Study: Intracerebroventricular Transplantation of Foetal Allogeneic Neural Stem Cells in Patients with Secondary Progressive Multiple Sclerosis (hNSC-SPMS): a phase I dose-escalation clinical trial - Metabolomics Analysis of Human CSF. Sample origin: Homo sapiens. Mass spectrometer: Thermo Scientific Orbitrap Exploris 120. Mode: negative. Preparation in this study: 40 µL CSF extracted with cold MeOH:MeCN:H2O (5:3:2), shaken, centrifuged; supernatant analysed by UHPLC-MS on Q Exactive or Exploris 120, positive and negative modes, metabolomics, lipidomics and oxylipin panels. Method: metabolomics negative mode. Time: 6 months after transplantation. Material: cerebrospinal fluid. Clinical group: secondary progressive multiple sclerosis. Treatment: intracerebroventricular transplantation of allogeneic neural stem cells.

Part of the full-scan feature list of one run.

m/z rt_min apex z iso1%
654.9209 0.80 2.3e5 - -
720.8932 0.80 2.3e5 - -
770.9483 0.80 2.2e5 - -
750.9801 0.80 2.2e5 - -
722.9668 0.80 2.2e5 - -
225.0245 0.80 2.1e5 - -
634.8966 0.80 2.1e5 - -
656.9109 0.80 1.9e5 - -
241.0565 0.80 1.7e5 - -
717.9071 0.80 1.6e5 - -
213.0857 0.80 1.1e5 - -
403.0001 0.80 9.5e5 - -
815.9430 0.80 4.7e5 - -
672.9708 0.80 3.8e5 - -
655.9583 0.80 3.4e5 - -
502.9361 0.80 2.7e5 - -
884.8991 0.80 2.7e5 - -
859.9006 0.80 2.0e5 - -
811.9494 0.80 1.7e5 - -
587.9534 0.80 1.6e5 - -
574.9531 0.80 1.5e5 - -
811.8895 0.80 1.5e5 - -
590.9676 0.81 8.8e5 - -
728.8802 0.81 4.1e5 - -
227.1013 0.81 3.9e5 - -
688.9454 0.81 3.3e5 - -
802.8964 0.81 2.4e5 - -
648.9499 0.81 2.1e5 - -
640.9357 0.81 1.9e5 - -
860.9378 0.81 1.8e5 - -
908.8613 0.81 1.6e5 - -
924.8916 0.81 1.5e5 - -
428.9771 0.81 1.2e5 - -
614.9290 0.81 3.3e5 - -
638.9193 0.81 2.5e5 - -
675.8982 0.81 2.2e5 - -
507.9269 0.81 2.1e5 - -
768.8728 0.81 2.1e5 - -
826.8567 0.81 1.3e5 - -
156.9909 0.82 7.5e5 - -
532.9256 0.82 3.1e5 - -
686.8694 0.82 2.5e5 - -
287.9770 0.82 1.4e5 - -
792.8341 0.82 1.4e5 - -
196.9834 0.82 1.3e5 - -
834.8435 0.82 1.2e5 - -
434.9486 0.82 1.2e6 - -
540.9129 0.82 5.9e5 - -
344.9582 0.82 5.5e5 - -
466.9538 0.82 5.1e5 - -
384.9507 0.82 3.4e5 - -
646.8774 0.82 3.2e5 - -
556.8866 0.82 2.4e5 - -
572.9180 0.82 2.1e5 - -
142.9986 0.82 2.0e5 - -
638.8902 0.82 1.8e5 - -
752.8414 0.82 1.6e5 - -
596.8794 0.82 1.5e5 - -
386.9428 0.82 1.4e5 - -
330.9427 0.82 1.2e5 - -
320.9713 0.82 1.1e5 - -
111.0088 0.82 1.1e5 - -
548.8998 0.82 1.1e5 - -
744.8545 0.82 1.1e5 - -
100.9336 0.82 9.5e4 - -
248.9395 0.82 8.8e4 - -
474.9411 0.83 7.0e5 1 6
215.0328 0.83 5.6e5 - -
262.9552 0.83 5.6e5 - -
208.9859 0.83 5.0e5 - -
498.9024 0.83 4.4e5 - -
564.8742 0.83 3.8e5 - -
368.9194 0.83 3.8e5 - -
450.9226 0.83 3.0e5 - -
420.9330 0.83 2.8e5 - -
604.8668 0.83 2.5e5 - -
670.8384 0.83 2.1e5 - -
94.9806 0.83 2.1e5 - -
542.9288 0.83 1.7e5 - -
326.9663 0.83 1.6e5 - -
102.9568 0.83 1.5e5 - -
710.8310 0.83 1.5e5 - -
145.0982 0.83 1.4e5 - -
210.9829 0.83 1.2e5 - -
572.8897 0.83 1.2e5 - -
620.8406 0.83 1.1e5 - -
115.0765 0.83 1.0e5 - -
686.8121 0.83 1.0e5 - -
518.9100 0.83 9.8e4 - -
426.9354 0.83 9.2e4 - -
142.9752 0.83 9.1e4 - -
85.0291 0.83 8.8e4 - -
768.8148 0.83 8.1e4 - -
130.9442 0.83 8.0e4 - -
135.0299 0.83 8.0e4 - -
370.9350 0.83 7.9e4 - -
792.7765 0.83 7.4e4 - -
124.0404 0.83 6.0e4 - -
352.9455 0.83 1.3e6 1 8
392.9380 0.83 8.9e5 - -
226.9964 0.83 5.5e5 1 9
272.9581 0.83 3.7e5 - -
188.9393 0.83 3.7e5 - -
302.9477 0.83 3.3e5 - -
588.8355 0.83 3.2e5 - -
612.7964 0.83 2.6e5 - -
490.9151 0.83 2.6e5 - -
338.9297 0.83 2.3e5 - -
408.9120 0.83 2.1e5 - -
628.8277 0.83 2.0e5 - -
474.8836 0.83 2.0e5 - -
546.8248 0.83 1.6e5 - -
460.9255 0.83 1.6e5 - -
514.8762 0.83 1.5e5 - -
718.7608 0.83 1.4e5 - -
580.8482 0.83 1.4e5 - -
694.7996 0.83 1.4e5 - -
734.7922 0.83 1.3e5 - -
350.8700 0.83 1.2e5 - -
776.8025 0.83 1.1e5 - -
644.8021 0.83 1.1e5 - -
750.7659 0.83 1.0e5 - -
800.7636 0.83 1.0e5 - -
526.8973 0.83 8.9e4 - -
492.9068 0.83 8.6e4 - -
758.7536 0.83 8.4e4 - -
176.9837 0.83 8.3e4 - -
840.7562 0.83 7.6e4 - -
198.9627 0.83 7.2e4 - -
167.0377 0.83 6.8e4 - -
882.7669 0.83 6.6e4 - -
436.9067 0.83 5.9e4 - -
310.9350 0.83 1.1e6 - -
376.9067 0.83 7.1e5 - -
458.9098 0.83 5.9e5 - -
416.8992 0.83 5.1e5 - -
244.9631 0.83 4.3e5 - -
482.8710 0.83 4.0e5 - -
286.9164 0.83 3.9e5 - -
400.8679 0.83 3.3e5 - -
190.9550 0.83 2.9e5 - -
173.1044 0.83 2.7e5 - -
522.8635 0.83 2.4e5 - -
506.8322 0.83 2.0e5 - -
392.8806 0.83 1.8e5 - -
378.9223 0.83 1.6e5 - -
498.8450 0.83 1.4e5 - -
604.8092 0.83 1.3e5 - -
296.9193 0.83 1.2e5 - -
450.8966 0.83 1.2e5 - -
652.7891 0.83 1.2e5 - -
538.8376 0.83 1.2e5 - -
444.8942 0.83 1.1e5 - -
628.7708 0.83 1.1e5 - -
144.9754 0.83 1.1e5 - -
435.9519 0.83 1.1e5 - -
138.9989 0.83 8.7e4 - -
484.8864 0.83 8.7e4 - -
824.7246 0.83 8.4e4 - -
126.9051 0.83 7.8e4 - -
562.7986 0.83 7.1e4 - -
145.0619 0.83 6.8e4 - -
408.8547 0.83 6.6e4 - -
330.8983 0.83 6.3e4 - -
228.9318 0.84 8.9e5 - -
268.9244 0.84 3.3e5 - -
334.8962 0.84 3.2e5 - -
294.9036 0.84 2.5e5 - -
432.8732 0.84 1.7e5 - -
440.8603 0.84 1.7e5 - -
256.9268 0.84 1.5e5 - -
416.8418 0.84 1.0e5 - -
312.9142 0.84 1.0e5 - -
264.9263 0.84 9.4e4 - -
306.9370 0.84 7.3e4 - -
456.8346 0.84 6.7e4 - -
734.7342 0.84 6.3e4 - -
162.9601 0.84 1.1e6 - -
220.9446 0.84 3.9e5 - -
122.9676 0.84 2.5e5 - -
326.9089 0.84 2.3e5 - -
262.9293 0.84 2.3e5 - -
304.9400 0.84 1.7e5 - -
344.9323 0.84 1.5e5 - -
410.9038 0.84 1.2e5 - -
246.8980 0.84 8.5e4 - -
166.9574 0.84 7.3e4 - -
516.8681 0.84 6.4e4 - -
346.9292 0.84 6.2e4 - -
180.9262 0.85 2.5e5 - -
244.9058 0.85 1.8e5 - -
328.9011 0.85 1.5e5 - -
178.9340 0.85 1.5e5 - -
368.8935 0.85 1.2e5 - -
180.9521 0.85 8.7e4 - -
220.9187 0.85 8.2e4 - -
222.9368 0.85 4.0e5 - -
206.9499 0.85 1.5e5 - -
140.9782 0.85 1.4e5 - -
224.9338 0.85 1.1e5 - -
184.9680 0.85 8.3e4 - -
182.9232 0.85 6.8e4 - -
74.9619 0.86 1.9e5 - -
191.0197 0.86 1.4e5 - -
76.9590 0.86 6.1e4 - -
101.0608 0.86 1.0e5 - -
156.9650 0.86 1.0e5 - -
290.9451 0.87 7.3e4 - -
85.0294 0.87 5.9e4 - -
180.0666 0.89 8.5e5 - -
151.0262 0.89 3.7e5 - -
262.0697 0.89 9.9e4 - -
243.0622 0.90 4.6e5 1 8
135.0313 0.90 2.0e5 - -
136.8917 0.90 1.4e5 - -
279.0390 0.90 1.3e5 - -
131.0714 0.90 1.0e5 - -
115.0401 0.90 1.6e5 - -
212.0904 0.91 2.0e5 - -
241.0121 0.91 1.1e5 - -
170.0799 0.91 9.2e4 - -
188.0460 0.91 6.0e4 - -
134.8947 0.91 4.3e5 - -
194.9059 0.94 3.5e5 - -
135.8948 0.96 6.2e4 - -
96.9697 0.96 1.7e5 - -
192.9653 0.98 6.5e4 - -
193.9631 1.00 1.3e5 - -
202.9874 1.03 1.3e5 - -
96.9601 1.04 1.7e5 - -
109.0408 1.05 7.3e4 - -
189.0074 1.05 7.5e4 - -
117.9287 1.06 1.4e5 - -
84.9907 1.06 7.6e4 - -
129.0558 1.07 2.8e5 1 8
113.0244 1.09 6.5e4 - -
117.9287 1.09 1.3e5 - -
157.1234 1.09 1.0e5 - -
204.9706 1.09 6.6e4 - -
94.9806 1.10 1.3e5 - -
93.0207 1.10 1.1e5 - -
94.9251 1.10 8.3e4 - -
92.9281 1.11 1.3e5 - -
96.9697 1.14 1.3e5 - -
96.9601 1.15 1.8e5 - -
93.0207 1.15 1.2e5 - -
115.0513 1.18 1.1e5 - -
164.0718 1.19 4.9e5 1 10
189.0074 1.21 1.4e5 - -
93.0207 1.21 1.2e5 - -
168.8363 1.23 9.1e4 - -
172.9942 1.24 1.3e5 - -
98.0248 1.24 1.9e5 1 7
115.0513 1.25 1.3e5 - -
170.8333 1.25 1.4e5 - -
117.0044 1.25 7.0e4 - -
117.9287 1.26 1.7e5 - -
184.0102 1.26 7.7e4 - -
172.8301 1.26 7.3e4 - -
334.9770 1.26 7.9e4 - -
241.0180 1.26 6.6e4 - -
159.0150 1.27 4.6e5 - -
188.0107 1.27 1.9e5 - -
96.9601 1.27 1.9e5 - -
312.8229 1.27 7.5e4 - -
144.9993 1.27 6.0e4 - -
163.8404 1.27 7.7e4 - -
178.9783 1.28 6.0e4 - -
83.0251 1.29 4.8e5 - -
189.0075 1.29 2.5e5 1 8
68.0142 1.29 1.5e5 - -
109.0408 1.29 6.7e4 - -
202.0264 1.29 8.6e5 1 21
165.8374 1.29 8.2e4 - -
121.0296 1.29 7.5e4 - -
91.0221 1.30 1.4e5 - -
203.0231 1.30 1.1e6 - -
202.0289 1.31 3.8e5 - -
172.9942 1.31 1.6e5 - -
222.9767 1.31 8.0e4 - -
164.0718 1.32 4.7e5 - -
176.9811 1.32 1.1e5 1 14
287.0110 1.32 8.0e4 - -
335.9748 1.33 1.1e5 - -
204.0264 1.33 7.5e4 - -
117.0194 1.33 6.3e4 - -
98.0248 1.33 2.0e5 - -
75.0088 1.33 1.9e5 - -
161.0126 1.33 7.0e4 - -
72.9932 1.33 6.0e4 - -
188.0133 1.34 8.9e4 - -
99.0200 1.34 6.9e4 - -
236.9923 1.34 3.0e5 - -
301.0267 1.35 1.8e5 - -
172.9942 1.35 1.5e5 - -
343.0372 1.35 1.2e5 - -
72.0091 1.35 6.7e4 - -
160.0158 1.36 7.0e4 - -
93.0207 1.36 1.2e5 - -
86.0248 1.36 1.1e5 - -
103.0401 1.37 2.3e5 - -
172.9942 1.37 1.6e5 - -
94.9806 1.37 1.3e5 - -
109.0408 1.37 7.5e4 - -
96.9697 1.39 1.2e5 - -
189.0075 1.39 2.0e5 - -
74.0248 1.41 2.3e5 - -
172.9942 1.41 1.6e5 - -
113.0357 1.41 7.4e4 - -
98.0248 1.42 2.2e5 - -
96.9601 1.42 1.7e5 - -
157.0871 1.45 1.0e5 - -
85.0044 1.46 7.5e4 - -
103.0401 1.48 2.2e5 - -
172.9942 1.48 1.4e5 - -
172.9942 1.50 1.3e5 - -
103.0401 1.51 2.1e5 - -
91.0221 1.52 1.3e5 - -
96.9601 1.55 1.6e5 - -
98.0248 1.56 2.3e5 - -
75.0088 1.56 2.1e5 - -
103.0401 1.57 2.0e5 - -
174.9925 1.59 2.4e5 - -
75.0088 1.63 2.0e5 - -
103.0401 1.64 2.2e5 - -
271.9405 1.64 7.3e4 - -
157.1234 1.65 1.1e5 - -
202.9874 1.66 4.4e5 - -
115.0513 1.69 1.2e5 - -
98.0248 1.70 2.0e5 - -
189.0074 1.72 2.0e5 - -
285.0262 1.72 7.4e4 - -
74.0248 1.72 2.4e5 - -
365.0316 1.73 6.3e4 - -
254.9973 1.73 6.1e4 - -
109.0408 1.74 8.8e4 - -
95.0251 1.74 6.9e4 - -
269.0130 1.75 2.2e5 1 12
199.0071 1.75 1.0e5 - -
283.0287 1.75 4.8e5 1 11
134.0473 1.75 2.2e5 - -
359.0147 1.75 1.5e5 - -
299.0063 1.76 1.9e5 - -
317.9768 1.76 1.7e5 - -
172.9942 1.76 1.6e5 - -
235.9789 1.76 9.5e4 - -
241.0831 1.76 1.4e5 - -
316.9790 1.76 1.1e5 - -
284.9906 1.76 9.5e4 - -
344.9990 1.76 7.4e4 - -
163.0252 1.76 6.8e4 - -
247.1188 1.77 1.2e5 - -
106.0411 1.77 9.4e4 - -
236.9768 1.77 1.6e5 1 20
165.0194 1.77 5.9e4 - -
236.9713 1.78 7.5e5 - -
202.9874 1.78 7.5e5 1 6
218.0064 1.78 2.3e5 - -
151.0432 1.78 1.8e5 1 10
91.0221 1.78 1.5e5 - -
177.9682 1.78 2.9e5 - -
85.0295 1.78 1.8e5 - -
220.9602 1.78 1.3e5 - -
238.9689 1.78 1.1e5 - -
188.9718 1.78 1.1e5 - -
101.0608 1.78 1.0e5 - -
240.9694 1.78 7.9e4 - -
220.9960 1.78 7.4e4 - -
303.9611 1.78 7.0e4 - -
221.9580 1.78 2.4e5 - -
185.0278 1.79 2.6e5 - -
261.1344 1.79 2.5e5 - -
126.9051 1.79 1.5e5 - -
165.8374 1.79 7.0e4 - -
179.0576 1.79 5.2e5 - -
157.0871 1.79 4.7e5 1 6
227.0409 1.79 1.3e5 - -
174.9547 1.79 1.2e5 - -
360.2392 1.79 1.2e5 - -
151.0402 1.79 1.0e5 - -
163.8403 1.79 9.0e4 - -
212.0484 1.79 7.2e4 - -
207.0121 1.80 1.6e5 - -
171.0483 1.80 1.0e5 - -
158.9391 1.80 9.3e4 - -
227.0413 1.80 3.4e5 - -
149.0096 1.80 2.8e5 - -
178.0669 1.80 2.4e5 - -
168.0198 1.80 2.2e5 - -
169.0170 1.80 1.5e5 - -
213.0257 1.80 1.5e5 - -
183.0048 1.80 8.8e4 - -
182.0095 1.80 6.9e4 - -
168.9894 1.81 7.5e5 - -
241.9962 1.81 4.1e5 - -
159.1027 1.81 3.6e5 - -
212.9792 1.81 3.6e5 - -
215.1289 1.81 3.0e5 - -
185.0747 1.81 2.8e5 - -
169.0870 1.81 1.8e5 - -
